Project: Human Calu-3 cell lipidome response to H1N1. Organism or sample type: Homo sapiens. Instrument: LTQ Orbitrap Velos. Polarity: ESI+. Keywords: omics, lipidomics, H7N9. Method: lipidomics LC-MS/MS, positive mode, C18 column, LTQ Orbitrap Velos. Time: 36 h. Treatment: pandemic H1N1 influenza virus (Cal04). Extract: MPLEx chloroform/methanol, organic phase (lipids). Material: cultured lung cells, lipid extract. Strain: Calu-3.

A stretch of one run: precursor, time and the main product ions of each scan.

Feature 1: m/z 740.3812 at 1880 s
{"peaks": [[681.4921,100],[722.6091,87],[549.2529,86],[723.5511,66],[550.3002,63],[548.2839,57],[680.5802,24],[697.4734,23],[717.6930,13],[456.3194,12],[522.4028,11],[455.2974,10],[679.3794,9],[599.6021,9]]}

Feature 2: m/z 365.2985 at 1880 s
{"peaks": [[365.2943,100],[157.0988,15],[203.0491,10],[95.0843,9],[109.0997,6],[137.1305,6],[185.0387,4],[159.1144,4],[123.1152,4],[109.0271,3],[147.1148,3],[224.9759,3],[253.1907,3],[267.2834,3]]}

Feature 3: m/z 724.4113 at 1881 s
{"peaks": [[724.4106,100],[533.2728,48],[534.2758,23],[213.1217,22],[532.2702,16],[214.1252,13],[184.0701,3],[191.1401,3],[215.1277,2],[192.1424,1],[146.9796,1],[588.5754,1],[555.5516,1],[94.9846,1]]}

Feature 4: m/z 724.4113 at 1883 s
{"peaks": [[533.3050,100],[534.2978,41],[532.3163,36],[707.5597,13],[706.4707,11],[364.3110,6],[681.4509,5],[625.6448,5],[626.5975,4],[665.7468,4],[679.8732,3],[213.1512,3],[664.5300,3],[639.2837,3]]}

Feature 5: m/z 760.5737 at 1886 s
{"peaks": [[183.9561,100],[575.5924,13],[743.6395,13],[742.5195,12],[485.3094,9],[299.2028,6],[606.6416,5],[704.5216,3],[280.9963,3],[702.5656,3],[675.1442,3],[504.3035,3],[283.0028,3],[547.4160,3]]}

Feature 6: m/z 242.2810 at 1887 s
{"peaks": [[224.1175,100],[225.1543,80],[182.0813,31],[214.0897,24],[196.1385,22],[200.1220,13],[164.1677,10],[139.1237,9],[145.0517,9],[169.0760,8],[207.0715,7],[227.1314,6],[150.1219,6],[197.1507,5]]}

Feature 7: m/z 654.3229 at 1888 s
{"peaks": [[637.3561,100],[636.4248,11],[569.3288,7],[635.3675,6],[579.9517,6],[638.2211,5],[510.5563,5],[595.5220,5],[598.4219,4],[618.2336,4],[482.3124,4],[596.4088,3],[381.2259,3],[554.4487,3]]}

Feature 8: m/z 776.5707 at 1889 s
{"peaks": [[591.5703,100],[758.6919,96],[184.1219,32],[759.8408,29],[185.0900,18],[702.7362,15],[522.2323,13],[692.0645,11],[635.5930,11],[678.7704,11],[675.1198,9],[713.3479,9],[767.4641,8],[519.4700,7]]}

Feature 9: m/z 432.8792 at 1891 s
{"peaks": [[320.9285,100],[322.9105,75],[318.9175,12],[210.9311,9],[208.8892,7],[415.2600,7],[377.1002,7],[414.4252,3],[396.9646,3],[313.3275,2],[212.9346,1],[323.8111,1],[416.4272,1],[390.3019,1]]}

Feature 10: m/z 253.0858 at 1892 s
{"peaks": [[168.9815,100],[108.9250,81],[229.9201,74],[116.9664,54],[195.0332,43],[132.9611,27],[150.9537,18],[109.0997,17],[192.9997,16],[95.0844,16],[239.9151,15],[126.9352,14],[123.1149,8],[196.1667,7]]}

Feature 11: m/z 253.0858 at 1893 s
{"peaks": [[194.9790,100],[235.1030,68],[210.9359,59],[192.9447,43],[217.2227,17],[207.1642,7],[175.0491,6],[151.0410,5],[168.9869,5],[197.1269,5],[97.1092,4],[139.1119,4],[141.1343,3],[147.0956,3]]}

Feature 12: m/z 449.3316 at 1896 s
{"peaks": [[431.3610,100],[432.2190,38],[391.2511,22],[389.1066,21],[393.2276,18],[405.3029,17],[387.8709,16],[408.2720,15],[433.4574,14],[413.3465,14],[371.1532,12],[364.2964,12],[181.1898,11],[243.0618,11]]}

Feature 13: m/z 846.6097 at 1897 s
{"peaks": [[661.6160,100],[828.4954,34],[810.6089,15],[759.5834,12],[562.2024,11],[787.5154,11],[839.9291,8],[749.7432,8],[659.7079,7],[829.5309,7],[327.1326,6],[814.4689,6],[564.2827,6],[636.4551,5]]}

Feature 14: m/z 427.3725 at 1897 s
{"peaks": [[111.0424,100],[101.0583,81],[129.0528,33],[385.2849,7],[324.3215,6],[109.1003,4],[113.0568,3],[318.1118,3],[347.3701,3],[179.1428,3],[119.8327,3],[350.1286,3],[172.0523,3],[106.0860,3]]}

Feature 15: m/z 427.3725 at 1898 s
{"peaks": [[269.1501,100],[287.2904,24],[128.9530,13],[409.4658,7],[410.2902,6],[367.1305,5],[111.0303,3],[141.1519,2],[343.2397,2],[385.3521,2],[369.2605,2],[315.3424,1],[309.2738,1],[311.1770,1]]}

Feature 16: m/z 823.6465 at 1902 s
{"peaks": [[423.3002,100],[823.6357,15],[805.5059,10],[806.3850,6],[736.5634,5],[764.6870,5],[711.4996,3],[738.4961,3],[815.0211,2],[638.6006,2],[720.8079,2],[640.7670,2],[606.5123,2],[557.6417,2]]}

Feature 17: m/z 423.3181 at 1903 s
{"peaks": [[367.2666,100],[405.3595,36],[382.1989,19],[311.1653,16],[414.7094,9],[406.2681,7],[387.3941,5],[381.1584,5],[353.3521,4],[364.2004,3],[363.2961,3],[303.2076,2],[372.3542,2],[366.4436,2]]}

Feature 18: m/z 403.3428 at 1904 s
{"peaks": [[385.3058,100],[367.3014,58],[384.3133,34],[366.2780,19],[365.3173,6],[276.2764,6],[343.2997,6],[383.4119,5],[357.4012,4],[175.0929,4],[176.0871,4],[177.0960,4],[272.2073,4],[325.2843,3]]}

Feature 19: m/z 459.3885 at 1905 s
{"peaks": [[403.3257,100],[442.4116,71],[441.3129,70],[399.2724,44],[401.0658,35],[385.4228,15],[424.3745,14],[372.3863,12],[423.2556,12],[450.4103,10],[174.8886,10],[418.2262,9],[211.0005,9],[295.2109,9]]}

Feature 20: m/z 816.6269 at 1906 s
{"peaks": [[799.6759,100],[798.6827,35],[184.0215,9],[631.7224,8],[547.4634,4],[716.5480,4],[676.5892,3],[755.8146,3],[757.6449,3],[756.6475,3],[781.5992,3],[597.4186,2],[221.1820,2],[309.3260,2]]}

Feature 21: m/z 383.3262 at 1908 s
{"peaks": [[323.2061,100],[365.4181,80],[366.2621,13],[271.3012,11],[341.2431,10],[247.2815,8],[324.2494,7],[211.2071,6],[267.2157,6],[253.1855,6],[239.2407,4],[257.1525,4],[171.2026,4],[165.2110,4]]}

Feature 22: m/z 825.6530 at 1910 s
{"peaks": [[424.2784,100],[423.2879,59],[425.2828,55],[766.5812,4],[808.6586,3],[807.5305,2],[607.2996,2],[640.6816,2],[767.5911,2],[765.4746,1],[639.5653,1],[262.0693,1],[684.5222,1],[806.8022,1]]}

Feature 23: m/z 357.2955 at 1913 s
{"peaks": [[316.8536,100],[227.9220,44],[115.0373,39],[267.9637,25],[326.8489,20],[237.9174,13],[287.0025,9],[279.9524,8],[276.8123,7],[265.9366,5],[298.8426,4],[296.2904,4],[317.8564,4],[286.8074,3]]}

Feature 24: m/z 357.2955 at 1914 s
{"peaks": [[339.2352,100],[245.1602,32],[243.2797,21],[227.2034,16],[340.1441,16],[237.8425,15],[321.2636,14],[133.0642,13],[256.2784,12],[300.2370,11],[296.2452,10],[283.3312,8],[123.0455,8],[328.9704,8]]}

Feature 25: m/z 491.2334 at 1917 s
{"peaks": [[491.2281,100],[489.2163,87],[488.2682,16],[473.2628,12],[487.2251,7],[486.2877,7],[402.9094,6],[471.2653,5],[431.2206,4],[433.3150,3],[474.2008,3],[206.9213,2],[455.0420,2],[263.2605,1]]}

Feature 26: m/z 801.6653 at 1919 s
{"peaks": [[783.5876,100],[742.5796,81],[183.9705,60],[741.4928,55],[779.9613,45],[758.6135,30],[185.0723,21],[792.5861,20],[617.3549,20],[784.6833,18],[711.3417,17],[739.3555,16],[382.0188,15],[660.5741,15]]}

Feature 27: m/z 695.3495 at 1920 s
{"peaks": [[635.5983,100],[677.6054,81],[676.9102,66],[329.3458,53],[295.0081,44],[636.5517,42],[577.5283,39],[597.6479,36],[653.4304,36],[678.4501,27],[520.4535,25],[686.4329,23],[637.6430,22],[586.5240,21]]}

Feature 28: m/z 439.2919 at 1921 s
{"peaks": [[421.3693,100],[395.3388,38],[397.3650,19],[429.9682,18],[422.3659,14],[365.1916,13],[325.0466,13],[379.1492,11],[404.1668,11],[329.2993,11],[411.4024,11],[159.1413,11],[327.1626,10],[383.3132,10]]}

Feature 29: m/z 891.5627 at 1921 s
{"peaks": [[491.2325,100],[224.9755,51],[489.2174,39],[490.2319,15],[223.9748,10],[487.2025,8],[488.2168,5],[184.0704,3],[222.9731,3],[208.9809,3],[263.2330,2],[804.5448,2],[605.2801,1],[607.2934,1]]}

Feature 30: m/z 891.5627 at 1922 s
{"peaks": [[491.2218,100],[490.2360,13],[607.2833,12],[489.2256,9],[804.6573,4],[873.5481,4],[832.5706,3],[606.2987,2],[488.1043,1],[492.4399,1],[831.6530,1]]}

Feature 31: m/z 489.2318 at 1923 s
{"peaks": [[489.2283,100],[222.9733,54],[487.2132,47],[486.2009,21],[485.1992,10],[223.9748,6],[224.9755,5],[97.1000,5],[263.2330,5],[95.0843,4],[109.0997,4],[279.2284,3],[400.9786,3],[133.0994,2]]}

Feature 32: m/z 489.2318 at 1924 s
{"peaks": [[487.2052,100],[400.9827,25],[486.2259,11],[471.3079,11],[433.3018,8],[431.1483,7],[429.2668,7],[485.3388,7],[470.4482,6],[472.3968,5],[445.3733,5],[446.2842,4],[469.2322,3],[402.0397,3]]}

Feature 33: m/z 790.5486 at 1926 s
{"peaks": [[731.4651,100],[772.6118,77],[605.6517,58],[183.9630,30],[732.2797,22],[650.5787,15],[730.0043,11],[506.2139,8],[747.4462,7],[773.6678,7],[607.7281,6],[648.4386,6],[662.1442,6],[185.1126,6]]}

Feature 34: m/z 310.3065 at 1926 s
{"peaks": [[293.2186,100],[275.2388,49],[292.2041,12],[163.1134,6],[240.2037,6],[254.2487,6],[198.1133,5],[226.1659,4],[251.0221,4],[184.1739,3],[125.0984,3],[135.0610,3],[212.2697,3],[252.1444,2]]}

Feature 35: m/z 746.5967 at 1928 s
{"peaks": [[184.0196,100],[728.4672,11],[605.5891,9],[729.5095,5],[687.5029,5],[184.9317,4],[504.3379,3],[624.4312,3],[547.3903,3],[400.2795,3],[626.3717,2],[686.4856,2],[503.2554,2],[714.2627,2]]}

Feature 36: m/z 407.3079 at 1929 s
{"peaks": [[407.3078,100],[136.9705,34],[111.1152,15],[140.9564,6],[345.1722,5],[95.0842,4],[108.9760,4],[346.2049,4],[109.0996,3],[323.2196,3],[182.9747,3],[164.9654,3],[106.9603,2],[121.0994,2]]}

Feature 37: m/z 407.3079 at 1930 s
{"peaks": [[407.3060,100],[295.0858,23],[389.3311,11],[347.0808,7],[276.9884,6],[182.9286,2],[363.2664,2],[390.3316,2],[323.2574,1],[364.1844,1],[309.2150,1],[362.3252,1],[348.1678,1],[365.0817,1]]}

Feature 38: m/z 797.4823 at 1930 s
{"peaks": [[184.0704,100],[797.4902,23],[146.9795,17],[614.4744,17],[738.5397,15],[185.0739,12],[592.5652,8],[656.4877,6],[164.9181,4],[638.4747,3],[207.9948,2],[160.9120,2],[124.9974,2],[736.4493,2]]}

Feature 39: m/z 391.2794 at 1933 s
{"peaks": [[279.1404,100],[261.1342,77],[148.9874,73],[113.1227,73],[373.3200,33],[350.4096,20],[167.0882,19],[331.1937,10],[233.2440,9],[247.1761,9],[260.3007,8],[374.1469,7],[345.2221,5],[349.2497,5]]}

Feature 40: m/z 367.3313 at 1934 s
{"peaks": [[309.0092,100],[293.2834,83],[159.0879,46],[340.0726,43],[349.2530,37],[311.2416,33],[219.1771,30],[241.1732,29],[255.2077,28],[145.0808,27],[133.0649,20],[227.2660,20],[147.0820,20],[213.1318,19]]}

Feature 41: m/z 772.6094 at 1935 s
{"peaks": [[755.6005,100],[183.9812,33],[754.5326,11],[713.6207,11],[711.5504,5],[631.6469,5],[712.5209,3],[561.4742,2],[503.3161,2],[341.4146,2],[385.2579,2],[729.4319,2],[667.5155,2],[744.7202,2]]}

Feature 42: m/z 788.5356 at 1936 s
{"peaks": [[184.0214,100],[603.6674,53],[729.5514,49],[770.6127,43],[771.5702,11],[616.5856,8],[186.0912,7],[745.5938,6],[646.3594,6],[447.1070,5],[752.5983,5],[747.2030,5],[506.3333,4],[605.5730,4]]}

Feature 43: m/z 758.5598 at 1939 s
{"peaks": [[183.9775,100],[740.5391,31],[699.5425,18],[503.2386,12],[281.0444,11],[617.5941,10],[741.5006,8],[429.1979,6],[364.2341,4],[700.4990,4],[723.5287,4],[702.4943,4],[504.1529,4],[474.1563,3]]}

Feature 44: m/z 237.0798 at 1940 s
{"peaks": [[195.0334,100],[116.9666,76],[134.9768,10],[237.0805,7],[152.9872,3],[227.9224,2]]}

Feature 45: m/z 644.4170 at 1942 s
{"peaks": [[146.9796,100],[461.3529,50],[439.3718,46],[585.3438,20],[644.4155,7],[127.1099,4],[441.2296,3],[239.2331,2],[109.0996,2],[329.1085,1]]}

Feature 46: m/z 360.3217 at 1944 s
{"peaks": [[360.3223,100],[122.0948,60],[105.0685,32],[320.8499,11],[119.0840,3],[269.9625,2],[268.2963,2],[330.8456,2],[271.9605,1],[319.8538,1],[229.9193,1],[95.0842,1],[91.0530,1],[256.2601,1]]}

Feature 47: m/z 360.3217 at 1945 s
{"peaks": [[360.3250,100],[122.0084,39],[104.9917,12],[342.2923,11],[343.2387,4],[324.1930,2],[240.1453,1],[300.1050,1],[315.0746,1],[316.2939,1],[302.0796,1],[325.1646,1],[277.9724,1],[227.9765,1]]}

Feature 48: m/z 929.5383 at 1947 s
{"peaks": [[869.5515,100],[911.5013,78],[645.3096,68],[669.7273,61],[870.6692,42],[926.4784,31],[792.5442,31],[844.6273,30],[782.6461,28],[907.7349,28],[882.1635,27],[897.3530,24],[809.7600,23],[523.3664,23]]}

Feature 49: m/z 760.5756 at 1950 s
{"peaks": [[184.0027,100],[743.5366,73],[617.4575,19],[575.6116,11],[742.5490,8],[760.5695,8],[281.0206,5],[725.0714,4],[704.4741,4],[505.1132,3],[675.4106,3],[547.3572,3],[701.5245,3],[619.6678,3]]}

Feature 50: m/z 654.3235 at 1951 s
{"peaks": [[637.4166,100],[636.7768,85],[635.8553,44],[369.0029,29],[371.2004,27],[596.4500,18],[594.5061,15],[625.9122,13],[603.9013,13],[453.2097,12],[638.3885,11],[568.9352,9],[541.4202,9],[311.1853,8]]}

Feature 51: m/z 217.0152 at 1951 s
{"peaks": [[217.0148,100],[155.0680,7],[173.0783,5],[177.0057,3],[157.0949,2],[111.0426,2],[114.0899,2],[199.0944,1],[175.9824,1],[158.0098,1],[115.0488,1],[174.9687,1],[138.9910,1],[187.0017,1]]}

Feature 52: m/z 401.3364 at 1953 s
{"peaks": [[383.2972,100],[365.3352,38],[341.2183,29],[312.2214,14],[343.2377,11],[257.1625,9],[271.1766,7],[311.3239,7],[253.2504,6],[219.1222,6],[301.1789,5],[384.3387,5],[392.8040,4],[233.2189,4]]}

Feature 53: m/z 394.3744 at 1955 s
{"peaks": [[376.3490,100],[377.2482,74],[349.2890,44],[362.2016,42],[334.2346,33],[366.4465,18],[353.3871,17],[336.0327,16],[358.9426,16],[281.0500,11],[305.3003,11],[298.1953,11],[262.1721,10],[114.1120,10]]}

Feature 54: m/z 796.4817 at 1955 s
{"peaks": [[184.0703,100],[146.9795,11],[737.5367,7],[613.4704,6],[207.9946,5],[655.4761,5],[591.5558,5],[321.3594,3],[759.1430,2],[595.8878,2],[341.9170,2],[164.9184,2],[98.8995,2],[636.4247,2]]}

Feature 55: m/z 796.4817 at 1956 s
{"peaks": [[737.5939,100],[778.5294,33],[711.4807,23],[736.4559,23],[753.4248,21],[779.4950,16],[184.0855,12],[709.6155,11],[655.7047,10],[760.6954,7],[606.3141,6],[672.2191,6],[769.3378,5],[613.6275,5]]}

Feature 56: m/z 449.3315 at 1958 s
{"peaks": [[431.3035,100],[393.0992,26],[391.2475,19],[389.3563,17],[413.2644,15],[243.1020,13],[432.2782,12],[363.3316,9],[403.3526,8],[364.1372,8],[360.8445,7],[333.3475,7],[408.3189,7],[377.2807,7]]}

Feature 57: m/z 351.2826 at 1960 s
{"peaks": [[333.2240,100],[291.2031,23],[315.1309,13],[309.3705,11],[334.2685,10],[205.0640,9],[277.0851,9],[221.1389,9],[251.1350,8],[101.0391,5],[267.0968,5],[290.1357,5],[207.2214,5],[289.1186,5]]}

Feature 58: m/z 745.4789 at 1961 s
{"peaks": [[184.0705,100],[219.1709,43],[193.0982,23],[117.0682,19],[185.0743,7],[124.9981,4],[163.1094,4],[115.0529,3],[91.0530,3],[105.0319,2],[461.1974,2],[745.4722,2],[463.2135,2],[217.0974,2]]}

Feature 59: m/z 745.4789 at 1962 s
{"peaks": [[219.1229,100],[728.4718,31],[672.2863,13],[727.7727,11],[183.9943,7],[203.0814,7],[503.3228,3],[726.6196,3],[504.2644,2],[623.4553,2],[560.0811,2],[604.6410,2],[616.3289,2],[625.3683,1]]}

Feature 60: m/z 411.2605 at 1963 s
{"peaks": [[231.0748,100],[355.1984,69],[175.0130,55],[217.0149,28],[411.2609,11],[125.1308,7],[327.0735,4],[329.2379,4],[369.1192,4],[287.1367,3],[299.1371,3]]}
